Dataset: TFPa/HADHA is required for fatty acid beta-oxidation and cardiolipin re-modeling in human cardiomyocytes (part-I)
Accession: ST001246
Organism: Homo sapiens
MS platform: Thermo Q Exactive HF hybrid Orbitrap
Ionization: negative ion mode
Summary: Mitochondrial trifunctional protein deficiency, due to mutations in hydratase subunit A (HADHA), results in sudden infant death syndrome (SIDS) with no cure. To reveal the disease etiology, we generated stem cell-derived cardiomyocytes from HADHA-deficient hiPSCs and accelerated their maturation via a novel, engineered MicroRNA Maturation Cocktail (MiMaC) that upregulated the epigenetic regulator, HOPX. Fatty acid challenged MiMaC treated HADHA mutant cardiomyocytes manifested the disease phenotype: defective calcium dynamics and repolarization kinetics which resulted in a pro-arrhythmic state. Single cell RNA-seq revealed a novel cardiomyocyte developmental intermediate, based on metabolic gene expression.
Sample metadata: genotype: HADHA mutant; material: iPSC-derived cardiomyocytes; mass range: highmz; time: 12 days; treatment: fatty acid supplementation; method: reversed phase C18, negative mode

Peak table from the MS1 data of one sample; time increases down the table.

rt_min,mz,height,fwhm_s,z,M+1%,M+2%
3.92,1259.7052,3.9e4,2,1,64,49
3.93,1253.7526,5.1e4,3,1,82,37
3.93,1224.7289,4.2e4,3,1,50,17
3.93,1284.7509,2.1e4,3,1,44,-
3.93,1758.0220,2.1e4,3,-,-,-
3.93,1734.0274,4.2e4,2,1,103,-
3.93,1709.9770,3.6e4,4,1,92,-
3.93,1737.0079,3.0e4,4,-,-,-
3.94,1223.7265,6.9e4,3,-,-,-
3.94,1676.0232,7.8e4,2,1,98,-
3.94,1788.0432,5.5e4,2,1,97,52
3.94,1712.0010,4.4e4,3,1,137,-
3.94,1283.7474,2.7e4,3,-,-,-
3.95,1767.0597,1.8e5,4,-,-,-
3.95,1688.0089,1.5e5,3,1,90,-
3.95,1604.0243,1.4e5,5,1,90,-
3.95,1493.0078,8.5e4,2,1,96,44
3.95,1795.9820,8.0e4,3,1,95,89
3.95,1401.8142,4.5e4,7,1,94,-
3.95,1842.0013,3.6e4,3,-,-,-
3.95,1736.0134,3.4e4,4,-,-,-
3.95,1576.0096,2.8e4,1,1,53,-
3.95,1817.9840,2.7e4,1,-,-,-
3.95,1838.9934,2.2e4,1,-,-,-
3.95,1919.0035,2.1e4,2,1,61,-
3.95,1880.9652,2.1e4,1,-,-,-
3.95,1774.9861,2.1e4,3,1,96,81
3.95,1763.0206,2.4e4,5,-,-,-
3.95,1752.0514,2.4e4,2,1,121,-
3.96,1754.9954,5.5e4,3,1,69,-
3.96,1716.2595,4.7e4,2,1,120,62
3.96,1727.0443,3.0e4,4,-,-,-
3.96,1814.0144,1.1e5,3,1,102,62
3.96,1760.0051,8.3e4,3,1,102,76
3.96,1716.3187,7.9e4,2,1,120,87
3.96,1835.9871,5.8e4,3,1,87,63
3.96,1897.0128,5.2e4,3,-,-,-
3.96,1807.0109,4.2e4,3,-,-,-
3.96,1734.0843,3.5e4,1,-,-,-
3.96,1905.0112,2.4e4,2,-,-,-
